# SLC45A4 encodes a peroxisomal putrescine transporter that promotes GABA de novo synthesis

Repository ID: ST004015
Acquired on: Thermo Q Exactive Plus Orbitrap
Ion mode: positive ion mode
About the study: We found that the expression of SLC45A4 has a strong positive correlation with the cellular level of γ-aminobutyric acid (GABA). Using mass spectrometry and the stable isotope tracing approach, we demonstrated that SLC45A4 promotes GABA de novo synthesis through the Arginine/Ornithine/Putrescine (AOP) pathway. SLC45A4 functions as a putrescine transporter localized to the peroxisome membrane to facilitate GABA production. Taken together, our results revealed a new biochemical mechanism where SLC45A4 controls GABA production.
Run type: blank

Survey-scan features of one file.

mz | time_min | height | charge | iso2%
481.028 | 5.64 | 5.1e4 | - | -
258.169 | 5.64 | 5.0e4 | - | -
458.996 | 5.64 | 4.0e4 | - | -
356.990 | 5.64 | 3.2e4 | - | -
202.994 | 5.65 | 1.1e5 | - | -
343.010 | 5.65 | 6.6e4 | - | -
283.062 | 5.65 | 5.8e4 | - | -
344.031 | 5.65 | 5.8e4 | - | -
159.970 | 5.65 | 4.4e4 | - | -
228.123 | 5.65 | 3.4e4 | - | -
148.097 | 5.65 | 3.4e4 | - | -
284.010 | 5.65 | 1.3e5 | - | -
300.024 | 5.65 | 1.2e5 | - | -
217.106 | 5.65 | 9.6e4 | - | -
265.177 | 5.65 | 9.4e4 | - | -
348.038 | 5.65 | 6.0e4 | - | -
268.033 | 5.65 | 3.6e4 | - | -
328.035 | 5.65 | 3.0e4 | - | -
382.014 | 5.66 | 9.2e4 | - | -
140.986 | 5.66 | 4.0e4 | - | -
188.092 | 5.66 | 3.9e4 | - | -
167.107 | 5.66 | 3.3e4 | - | -
143.081 | 5.66 | 3.2e4 | - | -
141.091 | 5.66 | 3.2e4 | - | -
145.108 | 5.66 | 4.5e4 | - | -
187.046 | 5.66 | 3.6e4 | - | -
465.001 | 5.66 | 3.4e4 | - | -
185.117 | 5.66 | 3.3e4 | - | -
252.144 | 5.66 | 3.0e4 | - | -
332.990 | 5.67 | 3.4e4 | - | -
200.004 | 5.67 | 1.4e5 | - | -
210.133 | 5.67 | 4.4e4 | - | -
441.999 | 5.67 | 4.1e4 | - | -
149.117 | 5.67 | 3.3e4 | - | -
157.974 | 5.68 | 9.6e4 | - | -
243.178 | 5.68 | 5.0e4 | - | -
306.028 | 5.68 | 4.0e4 | - | -
220.059 | 5.68 | 3.9e4 | - | -
160.170 | 5.68 | 3.6e4 | - | -
309.282 | 5.68 | 3.0e4 | - | -
120.102 | 5.69 | 1.5e5 | - | -
137.071 | 5.69 | 7.8e4 | - | -
316.985 | 5.69 | 4.9e4 | - | -
302.196 | 5.69 | 3.5e4 | - | -
279.101 | 5.69 | 3.0e4 | - | -
218.138 | 5.70 | 4.1e4 | - | -
90.055 | 5.70 | 4.4e4 | - | -
399.988 | 5.70 | 4.3e4 | - | -
248.169 | 5.70 | 3.8e4 | - | -
203.040 | 5.71 | 3.3e4 | - | -
264.180 | 5.71 | 2.9e4 | - | -
328.000 | 5.71 | 3.3e4 | - | -
361.970 | 5.71 | 3.1e4 | - | -
180.996 | 5.72 | 4.4e4 | - | -
181.169 | 5.72 | 3.9e4 | - | -
252.144 | 5.72 | 3.0e4 | - | -
129.158 | 5.72 | 4.0e4 | - | -
127.048 | 5.72 | 3.3e4 | - | -
257.079 | 5.73 | 3.9e4 | - | -
257.192 | 5.73 | 2.9e4 | - | -
240.144 | 5.74 | 3.9e4 | - | -
312.022 | 5.74 | 3.8e4 | - | -
355.981 | 5.74 | 3.7e4 | - | -
166.048 | 5.74 | 1.2e5 | - | -
297.096 | 5.74 | 3.9e4 | - | -
465.001 | 5.74 | 3.1e4 | - | -
232.169 | 5.75 | 3.2e4 | - | -
179.054 | 5.75 | 3.2e4 | - | -
368.264 | 5.75 | 3.8e4 | - | -
160.170 | 5.75 | 3.3e4 | - | -
127.073 | 5.76 | 3.4e4 | - | -
120.056 | 5.76 | 3.3e4 | - | -
124.097 | 5.76 | 3.0e4 | - | -
186.149 | 5.77 | 3.9e4 | - | -
208.169 | 5.77 | 3.7e4 | - | -
291.252 | 5.77 | 3.6e4 | - | -
184.065 | 5.77 | 3.4e4 | - | -
80.050 | 5.77 | 3.2e4 | - | -
157.170 | 5.77 | 3.1e4 | - | -
218.139 | 5.77 | 3.0e4 | - | -
188.092 | 5.77 | 4.5e4 | - | -
169.126 | 5.77 | 3.4e4 | - | -
328.000 | 5.77 | 3.3e4 | - | -
296.206 | 5.78 | 3.7e4 | - | -
115.076 | 5.78 | 3.6e4 | - | -
152.071 | 5.78 | 3.5e4 | - | -
204.123 | 5.79 | 3.9e4 | - | -
241.017 | 5.79 | 4.8e4 | - | -
206.138 | 5.79 | 3.8e4 | - | -
130.123 | 5.79 | 3.4e4 | - | -
273.189 | 5.80 | 4.1e4 | - | -
140.986 | 5.80 | 3.9e4 | - | -
148.097 | 5.80 | 3.3e4 | - | -
180.996 | 5.81 | 4.9e4 | - | -
224.042 | 5.81 | 3.7e4 | - | -
266.955 | 5.81 | 3.4e4 | - | -
278.131 | 5.81 | 2.9e4 | - | -
257.192 | 5.81 | 4.0e4 | - | -
203.040 | 5.81 | 3.0e4 | - | -
264.180 | 5.81 | 2.9e4 | - | -
181.105 | 5.82 | 3.0e4 | - | -
98.072 | 5.83 | 3.2e4 | - | -
328.977 | 5.83 | 3.1e4 | - | -
164.128 | 5.83 | 1.0e5 | - | -
157.050 | 5.83 | 3.3e4 | - | -
306.263 | 5.84 | 3.4e4 | - | -
117.066 | 5.84 | 3.1e4 | - | -
218.139 | 5.84 | 3.1e4 | - | -
112.087 | 5.84 | 3.0e4 | - | -
388.211 | 5.85 | 3.2e4 | - | -
179.128 | 5.85 | 3.1e4 | - | -
160.133 | 5.85 | 3.1e4 | - | -
175.108 | 5.85 | 3.5e4 | - | -
168.025 | 5.85 | 3.4e4 | - | -
98.060 | 5.85 | 3.2e4 | - | -
142.006 | 5.85 | 2.9e4 | - | -
143.081 | 5.86 | 4.7e4 | - | -
306.028 | 5.86 | 3.1e4 | - | -
95.061 | 5.86 | 3.1e4 | - | -
173.128 | 5.86 | 3.8e4 | - | -
165.965 | 5.86 | 3.6e4 | - | -
120.056 | 5.87 | 4.2e4 | - | -
156.150 | 5.88 | 3.4e4 | - | -
157.049 | 5.88 | 4.0e4 | - | -
427.983 | 5.89 | 3.2e4 | - | -
232.169 | 5.89 | 3.5e4 | - | -
380.253 | 5.89 | 3.4e4 | - | -
148.097 | 5.90 | 3.9e4 | - | -
155.106 | 5.90 | 3.7e4 | - | -
465.001 | 5.90 | 3.4e4 | - | -
133.076 | 5.90 | 3.7e4 | - | -
266.955 | 5.90 | 3.3e4 | - | -
273.189 | 5.91 | 3.6e4 | - | -
177.148 | 5.91 | 3.3e4 | - | -
184.024 | 5.91 | 6.9e4 | - | -
119.126 | 5.91 | 4.8e4 | - | -
350.018 | 5.91 | 4.2e4 | - | -
228.123 | 5.91 | 3.4e4 | - | -
328.977 | 5.93 | 3.3e4 | - | -
278.131 | 5.93 | 3.0e4 | - | -
186.049 | 5.94 | 6.9e4 | - | -
139.988 | 5.94 | 7.0e4 | - | -
179.054 | 5.94 | 3.9e4 | - | -
179.995 | 5.94 | 3.9e4 | - | -
98.072 | 5.94 | 3.7e4 | - | -
183.101 | 5.94 | 3.5e4 | - | -
141.066 | 5.94 | 3.5e4 | - | -
80.050 | 5.94 | 3.3e4 | - | -
118.065 | 5.94 | 3.2e4 | - | -
169.126 | 5.94 | 3.2e4 | - | -
225.038 | 5.95 | 4.2e4 | - | -
152.071 | 5.95 | 3.8e4 | - | -
368.263 | 5.95 | 3.6e4 | - | -
174.149 | 5.95 | 3.5e4 | - | -
223.096 | 5.95 | 3.3e4 | - | -
283.062 | 5.95 | 5.5e4 | - | -
122.547 | 5.95 | 4.2e4 | - | -
109.076 | 5.95 | 3.6e4 | - | -
237.978 | 5.95 | 3.3e4 | - | -
237.028 | 5.95 | 3.0e4 | - | -
159.970 | 5.96 | 4.2e4 | - | -
144.102 | 5.96 | 3.8e4 | - | -
280.979 | 5.96 | 3.7e4 | - | -
264.180 | 5.96 | 2.9e4 | - | -
185.049 | 5.97 | 1.2e5 | - | -
201.072 | 5.97 | 5.1e4 | - | -
182.138 | 5.97 | 4.3e4 | - | -
180.138 | 5.97 | 3.4e4 | - | -
172.170 | 5.97 | 3.3e4 | - | -
185.059 | 5.97 | 1.2e5 | - | -
241.017 | 5.97 | 5.2e4 | - | -
165.118 | 5.97 | 3.0e4 | - | -
203.056 | 5.98 | 7.1e4 | - | -
258.013 | 5.98 | 5.4e4 | - | -
155.129 | 5.98 | 5.0e4 | - | -
124.112 | 5.98 | 4.9e4 | - | -
177.148 | 5.98 | 4.0e4 | - | -
148.097 | 5.98 | 3.7e4 | - | -
414.952 | 5.98 | 3.3e4 | - | -
167.013 | 5.98 | 9.3e4 | - | -
240.027 | 5.98 | 6.5e4 | - | -
291.252 | 5.98 | 4.2e4 | - | -
356.990 | 5.98 | 4.0e4 | - | -
112.087 | 5.99 | 3.8e4 | - | -
203.040 | 5.99 | 3.2e4 | - | -
165.138 | 5.99 | 3.2e4 | - | -
239.106 | 5.99 | 1.1e5 | - | -
326.056 | 5.99 | 8.3e4 | - | -
168.025 | 5.99 | 3.2e4 | - | -
341.012 | 6.00 | 4.8e4 | - | -
227.076 | 6.00 | 1.2e5 | - | -
214.953 | 6.00 | 3.3e4 | - | -
143.018 | 6.01 | 8.8e4 | - | -
311.038 | 6.01 | 7.5e4 | - | -
267.030 | 6.01 | 4.7e4 | - | -
354.284 | 6.01 | 3.8e4 | - | -
313.018 | 6.01 | 3.6e4 | - | -
173.128 | 6.01 | 3.5e4 | - | -
306.263 | 6.01 | 3.3e4 | - | -
225.997 | 6.01 | 3.2e4 | - | -
